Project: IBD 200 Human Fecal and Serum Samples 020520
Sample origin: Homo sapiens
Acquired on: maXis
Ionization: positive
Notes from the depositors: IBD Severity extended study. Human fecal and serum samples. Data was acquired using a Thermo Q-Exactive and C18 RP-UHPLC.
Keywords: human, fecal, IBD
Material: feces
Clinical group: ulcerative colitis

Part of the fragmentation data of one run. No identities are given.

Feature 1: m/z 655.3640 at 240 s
m/z	int (%)
89.0586	78.31
133.0836	36.31
177.1046	52.35
283.1802	29.71
452.2510	31.13
524.9352	34.42
567.6490	28.31
636.3129	27.36
644.3246	35.85
652.3425	98.61
652.4034	34.92
652.8392	88.69
653.1904	29.25
653.3494	100.00
653.8489	47.65

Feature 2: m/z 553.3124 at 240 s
m/z	int (%)
89.0596	90.86
105.0429	24.89
133.0846	100.00
134.0891	27.08
155.0984	26.64
177.1078	55.44
336.0387	32.31
441.2279	25.76
529.2343	26.21
540.4763	24.89
550.2478	35.80
550.8011	49.36
551.2572	39.73

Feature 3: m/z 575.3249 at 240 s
m/z	int (%)
498.8295	27.48
552.2179	28.42
572.2254	31.74
572.3017	100.00
572.8103	64.43
573.2465	28.42
573.3458	30.32

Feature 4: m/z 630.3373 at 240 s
m/z	int (%)
89.0615	100.00
113.0569	29.39
133.0836	52.59
177.1114	40.28
239.1441	43.60
327.2000	34.59
331.1742	49.76
394.1127	27.03
476.2250	27.49
630.3370	70.17

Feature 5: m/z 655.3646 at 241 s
m/z	int (%)
89.0587	37.24
131.0663	12.90
133.0843	36.36
177.1087	11.00
199.0968	11.73
409.0488	10.41
481.2589	11.44
524.1901	8.36
563.4855	8.51
616.1979	8.80
652.3417	100.00
652.8409	62.76
653.3421	46.05
653.8381	28.16

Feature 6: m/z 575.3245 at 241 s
m/z	int (%)
133.0885	39.67
181.1024	31.86
305.1533	32.97
572.3121	77.67
572.6348	34.09
572.8068	100.00
573.3177	60.92

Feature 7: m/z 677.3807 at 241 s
m/z	int (%)
133.0841	50.60
177.1075	41.37
287.1462	23.29
327.1967	23.29
371.2197	23.29
463.2556	30.92
561.0790	25.30
622.0406	57.03
631.8779	26.90
643.1984	30.92
655.3368	24.10
674.3564	100.00
674.8616	64.24
675.3491	26.90

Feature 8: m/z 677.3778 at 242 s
m/z	int (%)
89.0580	41.82
133.0854	69.44
177.1145	18.74
230.1104	14.20
345.1721	13.42
415.2661	13.61
419.2261	14.60
535.5371	11.44
564.4405	13.21
616.1259	11.64
674.3558	100.00
674.8602	77.71
675.1130	12.24
675.3560	27.62
675.8556	50.32

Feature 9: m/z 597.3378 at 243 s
m/z	int (%)
86.0962	8.55
89.0599	18.68
106.0280	76.08
116.0690	8.49
124.0395	18.03
131.0680	6.51
133.0854	28.81
177.1133	8.62
180.1013	15.46
292.0941	22.89
355.0927	12.17
434.2338	10.33
437.2299	7.04
478.1232	100.00
479.1282	11.84
577.2576	6.84
594.2261	10.07
594.3182	43.81
594.8252	16.38
595.2380	15.73
595.3322	13.16
595.8303	11.05

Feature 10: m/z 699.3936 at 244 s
m/z	int (%)
89.0596	19.59
133.0841	81.90
177.1110	22.22
199.0978	23.98
283.1401	16.68
531.1700	17.26
622.0405	19.89
644.0135	100.00
689.3934	27.49
696.3694	75.15
696.8740	44.73
697.3748	67.29
697.8687	20.77

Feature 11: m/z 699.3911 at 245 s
m/z	int (%)
89.0583	52.32
131.0716	31.02
133.0835	83.37
176.0961	29.17
349.1967	27.32
393.2020	31.02
568.3268	29.17
569.3052	27.79
614.2119	26.85
629.0051	29.17
644.0067	97.24
677.3921	26.85
696.3607	100.00
696.8752	92.15
697.3817	80.11
697.8720	27.32

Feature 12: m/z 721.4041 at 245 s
m/z	int (%)
133.0837	45.05
177.1078	43.23
186.1243	20.88
217.1016	26.38
239.1509	26.38
331.1736	24.91
394.2129	21.25
481.2660	21.25
507.3023	23.80
677.1223	21.25
718.3925	100.00
718.8856	69.58
719.3805	76.55
719.8859	30.04

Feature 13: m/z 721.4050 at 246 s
m/z	int (%)
133.0814	19.66
154.0951	14.07
177.1149	25.48
209.0797	15.78
239.1510	17.48
371.2284	17.24
393.2144	14.32
622.0371	14.32
633.5411	13.83
658.7028	16.51
718.2210	14.56
718.3733	100.00
718.8866	45.16
719.4003	33.02

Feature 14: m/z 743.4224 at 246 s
m/z	int (%)
89.0612	37.17
177.1100	50.26
570.3342	30.89
622.0137	41.89
644.0000	51.32
732.4008	47.14
740.4041	100.00
740.8984	77.50
741.3998	78.01
741.8956	36.66

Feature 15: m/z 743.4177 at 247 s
m/z	int (%)
133.0840	47.13
177.1108	30.20
643.9060	19.63
740.1348	18.12
740.3936	100.00
740.8983	53.47
741.3882	24.16

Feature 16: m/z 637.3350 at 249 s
m/z	int (%)
271.1441	2.45
343.1659	28.39
344.1721	100.00
345.1743	23.58
468.2461	3.46
469.2561	20.67
470.2624	7.49
471.2642	4.34
512.2391	14.16
513.2420	9.90

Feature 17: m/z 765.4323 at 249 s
m/z	int (%)
133.0871	71.18
444.1760	48.79
762.3730	46.38
762.4274	78.41
762.9124	100.00
763.4304	76.81

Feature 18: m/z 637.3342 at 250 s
m/z	int (%)
180.1027	2.17
343.1647	39.21
344.1719	100.00
345.1758	25.95
346.1736	2.84
469.2563	24.05
470.2625	4.56
510.2221	3.11
511.2286	2.13
512.2371	6.12
513.2404	3.17

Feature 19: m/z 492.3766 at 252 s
m/z	int (%)
128.0697	19.41
129.0707	3.12
140.1057	4.29
156.1019	2.24
281.2235	3.05
299.2317	2.04
474.3571	100.00
475.3610	43.51
476.3619	7.18

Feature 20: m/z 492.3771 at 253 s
m/z	int (%)
128.0692	19.74
140.1056	2.53
156.1000	2.36
299.2354	3.59
474.3571	100.00
475.3624	35.16
476.3641	6.85

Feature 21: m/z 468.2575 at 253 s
m/z	int (%)
86.0983	4.77
110.0692	12.84
124.0731	4.84
156.0747	7.04
166.0856	11.81
180.0963	7.48
240.0682	4.77
285.1514	6.31
344.1686	20.47
345.1782	100.00
346.1823	12.03
409.1446	4.18

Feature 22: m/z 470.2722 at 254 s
m/z	int (%)
83.0849	7.14
110.0698	9.77
126.0894	7.41
166.0839	23.13
178.0849	4.16
180.1008	9.77
199.1796	5.54
258.1185	5.06
285.1565	10.87
303.1797	7.48
330.4080	4.57
337.0055	4.99
343.1707	4.09
344.1754	26.81
345.1791	100.00
346.1835	36.65
393.0801	4.36
432.1156	5.12
468.2442	6.16
470.2661	23.13

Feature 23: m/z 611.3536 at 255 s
m/z	int (%)
180.1041	7.46
289.1537	4.92
301.1506	10.31
303.7951	4.68
343.1666	7.06
344.1726	34.28
345.1735	4.92
393.2125	6.74
427.7023	5.47
462.5359	4.92
468.2509	100.00
469.2522	35.79
486.2578	5.08
590.2907	4.52
591.3162	4.92
593.3329	57.71
594.3510	7.78
595.3348	5.24

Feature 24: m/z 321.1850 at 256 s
m/z	int (%)
81.0702	3.79
83.0852	22.60
106.0678	3.30
108.0798	100.00
109.0827	11.24
122.0962	7.09
126.0896	18.29
127.0922	3.54
132.0807	4.64
134.0986	3.95
136.0747	61.72
137.0780	11.32
148.0758	8.39
150.0898	77.20
151.0934	11.69
168.1001	41.53
169.1041	6.23
178.0845	29.59
196.0944	10.50
197.0968	3.01
233.1613	6.35
261.1566	4.97

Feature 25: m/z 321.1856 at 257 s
m/z	int (%)
55.0540	3.31
83.0854	20.72
84.0867	2.64
98.0955	2.38
105.0701	2.89
108.0799	100.00
109.0824	6.93
122.0947	3.48
126.0891	16.72
132.0787	2.84
134.0955	3.62
136.0746	70.26
137.0781	6.43
148.0748	4.07
150.0909	48.19
151.0907	6.76
168.1005	30.59
169.1021	2.41
178.0838	19.81
196.0972	8.20
233.1625	5.14
261.1551	2.84

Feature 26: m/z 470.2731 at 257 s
m/z	int (%)
83.0875	2.99
126.0894	5.63
166.0853	10.16
178.0830	2.90
180.1001	6.91
272.1520	3.35
285.1568	5.17
303.1692	3.20
344.1712	7.21
345.1794	100.00
346.1833	23.16
347.1863	3.06

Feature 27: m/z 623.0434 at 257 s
m/z	int (%)
180.1007	32.13
181.1026	5.09
331.9529	8.38
351.9572	7.40
393.9713	10.21
413.9763	10.58
415.9711	9.46
455.9904	16.98
475.9898	19.44
477.9884	34.71
478.9818	5.00
540.0065	100.00
541.0088	14.52
558.0154	31.53

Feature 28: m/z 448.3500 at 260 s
m/z	int (%)
82.0638	2.08
100.0744	7.07
128.0694	4.69
135.1151	3.25
147.1148	4.81
156.1005	4.89
159.1163	3.35
161.0941	2.19
161.1313	22.09
165.0905	3.22
173.1322	2.45
255.2092	19.84
256.2139	3.34
273.2207	42.33
274.2224	7.35
383.2950	6.62
412.3164	5.02
430.3303	100.00
431.3348	34.79
432.3372	3.26

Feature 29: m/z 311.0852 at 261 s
m/z	int (%)
65.0383	6.79
80.0483	3.63
92.0489	43.04
93.0522	3.74
108.0431	69.24
109.0465	4.62
110.0598	4.46
124.0494	2.65
125.0568	6.59
127.0493	5.97
141.0527	8.00
154.0597	12.15
155.0669	3.67
156.0096	19.25
156.0752	100.00
157.0776	5.52
173.0576	13.64
218.0223	4.23
230.0781	5.36
245.1019	7.06
311.0819	2.31

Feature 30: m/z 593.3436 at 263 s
m/z	int (%)
81.0700	2.44
166.0853	3.22
180.0987	4.07
301.1557	2.32
343.1640	64.37
344.1688	38.26
345.1796	82.75
346.1864	9.76
347.1854	2.68
466.2348	4.83
467.2404	4.11
468.2478	100.00
469.2514	36.02
470.2628	49.30
471.2670	19.58
555.2471	2.61
591.3192	7.67
